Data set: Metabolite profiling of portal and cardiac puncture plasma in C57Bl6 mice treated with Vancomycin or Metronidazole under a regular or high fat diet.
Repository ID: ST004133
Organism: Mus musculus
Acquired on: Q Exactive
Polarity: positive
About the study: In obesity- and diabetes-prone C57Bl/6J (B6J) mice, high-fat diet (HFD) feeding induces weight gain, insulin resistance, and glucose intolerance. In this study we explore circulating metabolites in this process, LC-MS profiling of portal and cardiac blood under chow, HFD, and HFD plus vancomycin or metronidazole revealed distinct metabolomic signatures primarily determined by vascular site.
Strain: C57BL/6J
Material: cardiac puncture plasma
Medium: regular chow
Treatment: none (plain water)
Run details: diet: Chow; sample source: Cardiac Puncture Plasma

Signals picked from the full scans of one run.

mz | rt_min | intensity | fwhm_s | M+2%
130.049 | 3.75 | 1.2e6 | 14 | -
147.075 | 3.75 | 8.8e5 | 13 | -
208.097 | 3.75 | 4.0e5 | 10 | -
125.059 | 3.75 | 1.8e5 | 10 | -
123.050 | 3.75 | 3.3e5 | 5 | -
123.051 | 3.76 | 2.8e5 | 3 | -
129.065 | 3.77 | 7.6e5 | 5 | -
342.116 | 3.77 | 2.3e5 | 10 | -
313.089 | 3.78 | 1.2e6 | 9 | -
153.054 | 3.78 | 2.0e5 | 16 | -
314.085 | 3.79 | 2.5e6 | 9 | -
185.127 | 3.79 | 6.1e5 | 12 | -
250.986 | 3.79 | 3.6e5 | 49 | -
199.107 | 3.79 | 2.1e5 | 13 | -
238.143 | 3.79 | 2.4e5 | 11 | -
144.981 | 3.80 | 5.1e5 | 1 | -
146.979 | 3.80 | 2.8e5 | 1 | -
86.096 | 3.82 | 2.1e5 | 3 | -
190.070 | 3.83 | 2.9e5 | 13 | -
230.101 | 3.83 | 2.3e5 | 14 | -
132.065 | 3.83 | 2.7e5 | 10 | -
209.137 | 3.84 | 7.0e5 | 15 | -
162.075 | 3.84 | 2.2e5 | 13 | -
302.121 | 3.85 | 9.5e5 | 16 | -
152.099 | 3.86 | 2.4e5 | 15 | -
172.059 | 3.87 | 1.9e5 | 13 | -
168.122 | 3.89 | 7.4e5 | 16 | -
175.086 | 3.89 | 3.3e5 | 9 | -
133.085 | 3.89 | 2.5e5 | 20 | -
731.174 | 3.91 | 1.7e5 | 6 | -
369.349 | 3.92 | 2.9e5 | 1 | -
89.059 | 3.92 | 2.3e5 | 19 | -
498.285 | 3.98 | 5.3e5 | 12 | -
480.275 | 3.98 | 4.8e5 | 13 | -
755.553 | 3.99 | 1.8e5 | 9 | -
284.205 | 4.01 | 1.7e5 | 13 | -
139.049 | 4.02 | 1.5e6 | 10 | -
267.178 | 4.02 | 4.3e5 | 13 | -
146.059 | 4.03 | 4.1e5 | 9 | -
251.095 | 4.04 | 2.0e5 | 12 | -
288.105 | 4.06 | 3.4e5 | 5 | -
462.194 | 4.06 | 2.3e5 | 7 | -
664.192 | 4.06 | 1.8e5 | 6 | -
250.092 | 4.06 | 1.8e6 | 12 | -
121.039 | 4.06 | 6.2e5 | 10 | -
316.084 | 4.08 | 5.6e5 | 6 | -
134.059 | 4.08 | 2.2e5 | 5 | -
131.533 | 4.08 | 1.8e5 | 34 | -
717.194 | 4.08 | 2.0e5 | 6 | 36
163.059 | 4.08 | 2.8e5 | 11 | -
107.052 | 4.09 | 1.9e5 | 10 | -
116.053 | 4.09 | 1.0e6 | 2 | -
212.112 | 4.09 | 8.4e5 | 10 | -
171.101 | 4.10 | 1.9e5 | 8 | -
130.049 | 4.11 | 8.6e5 | 12 | -
195.112 | 4.11 | 2.0e5 | 8 | -
189.061 | 4.11 | 5.1e5 | 12 | -
146.055 | 4.11 | 5.0e5 | 7 | -
178.052 | 4.11 | 2.9e5 | 6 | -
86.059 | 4.11 | 2.2e5 | 8 | -
202.070 | 4.11 | 2.2e5 | 14 | -
116.070 | 4.12 | 1.1e6 | 6 | -
194.047 | 4.12 | 8.4e5 | 8 | -
190.106 | 4.12 | 6.4e5 | 9 | -
188.073 | 4.12 | 5.3e5 | 10 | -
104.045 | 4.12 | 4.1e5 | 9 | -
203.076 | 4.12 | 3.0e5 | 8 | -
183.075 | 4.12 | 2.6e5 | 10 | -
147.050 | 4.12 | 2.6e5 | 13 | -
652.148 | 4.12 | 2.4e5 | 7 | -
141.998 | 4.12 | 2.1e5 | 9 | -
232.189 | 4.12 | 2.7e5 | 7 | -
700.131 | 4.12 | 2.6e5 | 5 | -
616.171 | 4.13 | 1.5e6 | 9 | -
669.174 | 4.13 | 1.3e6 | 8 | 28
717.158 | 4.13 | 7.0e5 | 5 | -
214.179 | 4.13 | 5.1e5 | 8 | -
664.156 | 4.13 | 5.1e5 | 5 | -
679.120 | 4.13 | 4.3e5 | 7 | 36
697.205 | 4.13 | 3.8e5 | 9 | -
116.046 | 4.13 | 2.8e5 | 8 | -
327.137 | 4.13 | 2.8e5 | 8 | -
719.156 | 4.13 | 2.8e5 | 4 | -
228.194 | 4.13 | 2.6e5 | 11 | -
174.956 | 4.13 | 2.1e5 | 6 | -
141.017 | 4.13 | 1.3e6 | 3 | -
128.045 | 4.13 | 2.4e5 | 8 | -
225.158 | 4.13 | 2.3e5 | 8 | -
231.071 | 4.13 | 2.5e5 | 9 | -
147.075 | 4.14 | 6.4e5 | 8 | -
617.174 | 4.14 | 5.4e5 | 9 | -
718.161 | 4.14 | 3.4e5 | 4 | -
682.121 | 4.14 | 2.1e5 | 7 | -
698.208 | 4.14 | 1.9e5 | 7 | -
265.112 | 4.14 | 1.9e5 | 4 | -
176.037 | 4.14 | 1.7e5 | 9 | -
178.118 | 4.14 | 4.3e5 | 5 | -
73.039 | 4.14 | 2.6e5 | 8 | -
72.044 | 4.14 | 2.0e5 | 8 | -
172.096 | 4.14 | 1.9e5 | 10 | -
715.117 | 4.14 | 1.7e5 | 5 | -
134.057 | 4.15 | 5.0e5 | 6 | -
478.792 | 4.15 | 7.9e5 | 7 | -
441.326 | 4.15 | 1.7e5 | 9 | -
194.065 | 4.16 | 1.3e6 | 11 | -
91.058 | 4.16 | 3.6e5 | 7 | -
496.764 | 4.16 | 2.2e5 | 6 | -
342.246 | 4.16 | 1.9e5 | 11 | -
206.101 | 4.16 | 1.7e5 | 9 | -
480.789 | 4.17 | 2.2e6 | 7 | 95
116.053 | 4.17 | 1.7e6 | 4 | -
279.132 | 4.17 | 6.8e5 | 9 | -
484.785 | 4.17 | 6.7e5 | 7 | -
133.055 | 4.17 | 4.9e5 | 7 | -
295.126 | 4.17 | 3.4e5 | 8 | -
510.202 | 4.17 | 2.7e5 | 4 | -
121.031 | 4.17 | 2.3e5 | 11 | -
498.762 | 4.17 | 2.0e5 | 7 | -
501.867 | 4.17 | 1.8e5 | 9 | -
188.066 | 4.17 | 1.8e5 | 12 | -
267.057 | 4.17 | 1.4e6 | 8 | -
155.042 | 4.17 | 5.7e5 | 7 | -
135.064 | 4.17 | 4.7e5 | 7 | -
133.066 | 4.17 | 3.3e5 | 5 | -
86.096 | 4.17 | 2.1e5 | 1 | -
219.075 | 4.17 | 4.9e5 | 27 | -
146.055 | 4.18 | 3.9e5 | 4 | -
158.080 | 4.19 | 7.2e5 | 8 | -
505.863 | 4.19 | 5.1e5 | 10 | -
176.091 | 4.19 | 2.7e5 | 7 | -
470.348 | 4.19 | 1.9e5 | 11 | -
503.865 | 4.20 | 4.7e5 | 10 | -
474.840 | 4.20 | 4.4e5 | 10 | -
159.028 | 4.20 | 9.9e5 | 10 | -
162.054 | 4.20 | 3.0e5 | 11 | -
218.064 | 4.20 | 2.1e5 | 10 | -
177.038 | 4.21 | 4.3e5 | 9 | -
85.039 | 4.21 | 2.3e5 | 13 | -
204.085 | 4.21 | 7.1e5 | 12 | -
196.125 | 4.21 | 5.6e5 | 11 | -
501.051 | 4.21 | 5.1e5 | 43 | -
144.065 | 4.21 | 4.5e5 | 15 | -
287.108 | 4.21 | 4.0e5 | 8 | -
282.152 | 4.21 | 3.7e5 | 8 | -
711.063 | 4.21 | 1.5e6 | 49 | -
499.054 | 4.21 | 7.4e5 | 40 | -
497.057 | 4.21 | 5.5e5 | 39 | -
184.059 | 4.21 | 3.2e5 | 18 | -
444.054 | 4.23 | 8.9e5 | 48 | -
133.085 | 4.23 | 2.6e5 | 14 | -
298.095 | 4.23 | 2.3e5 | 8 | -
495.060 | 4.23 | 1.9e5 | 37 | -
450.045 | 4.24 | 2.6e5 | 47 | -
164.037 | 4.24 | 2.4e5 | 8 | -
715.058 | 4.24 | 1.4e6 | 50 | -
395.045 | 4.24 | 2.1e5 | 41 | -
709.066 | 4.25 | 8.1e5 | 49 | -
179.044 | 4.25 | 4.8e5 | 10 | -
393.047 | 4.25 | 4.2e5 | 34 | -
369.349 | 4.25 | 4.2e5 | 2 | -
283.048 | 4.25 | 3.7e5 | 32 | -
442.057 | 4.25 | 3.7e5 | 47 | -
719.052 | 4.25 | 3.5e5 | 45 | -
503.048 | 4.25 | 2.6e5 | 41 | -
310.184 | 4.25 | 2.0e5 | 9 | -
370.352 | 4.25 | 1.8e5 | 1 | -
210.058 | 4.25 | 1.7e5 | 12 | -
217.103 | 4.26 | 6.1e5 | 9 | -
166.049 | 4.26 | 1.9e5 | 9 | -
713.060 | 4.27 | 1.9e6 | 49 | -
209.054 | 4.27 | 1.8e6 | 10 | -
216.085 | 4.27 | 1.5e6 | 13 | -
446.051 | 4.27 | 1.1e6 | 47 | -
717.055 | 4.27 | 7.9e5 | 48 | -
246.078 | 4.27 | 7.1e5 | 11 | -
155.044 | 4.27 | 6.8e5 | 8 | -
285.045 | 4.27 | 5.8e5 | 47 | -
248.093 | 4.27 | 3.1e5 | 9 | -
286.101 | 4.27 | 2.3e5 | 10 | -
314.089 | 4.27 | 1.8e5 | 8 | -
448.048 | 4.27 | 6.8e5 | 47 | -
198.075 | 4.27 | 3.3e5 | 11 | -
264.088 | 4.27 | 2.1e5 | 10 | -
342.042 | 4.27 | 5.5e5 | 49 | -
340.044 | 4.28 | 1.3e6 | 34 | -
391.050 | 4.28 | 4.0e5 | 47 | -
212.148 | 4.28 | 3.7e5 | 11 | -
707.069 | 4.28 | 2.0e5 | 45 | -
338.047 | 4.29 | 1.7e6 | 50 | -
336.050 | 4.29 | 8.6e5 | 50 | -
374.090 | 4.29 | 2.2e5 | 8 | -
389.053 | 4.29 | 1.8e5 | 33 | -
138.054 | 4.31 | 6.7e5 | 4 | -
286.074 | 4.32 | 1.3e6 | 9 | 4
186.075 | 4.32 | 5.9e5 | 11 | -
154.060 | 4.32 | 3.8e5 | 11 | -
168.065 | 4.34 | 2.4e5 | 10 | -
154.068 | 4.34 | 2.0e5 | 7 | -
552.057 | 4.34 | 1.9e5 | 31 | -
100.075 | 4.34 | 4.1e5 | 7 | -
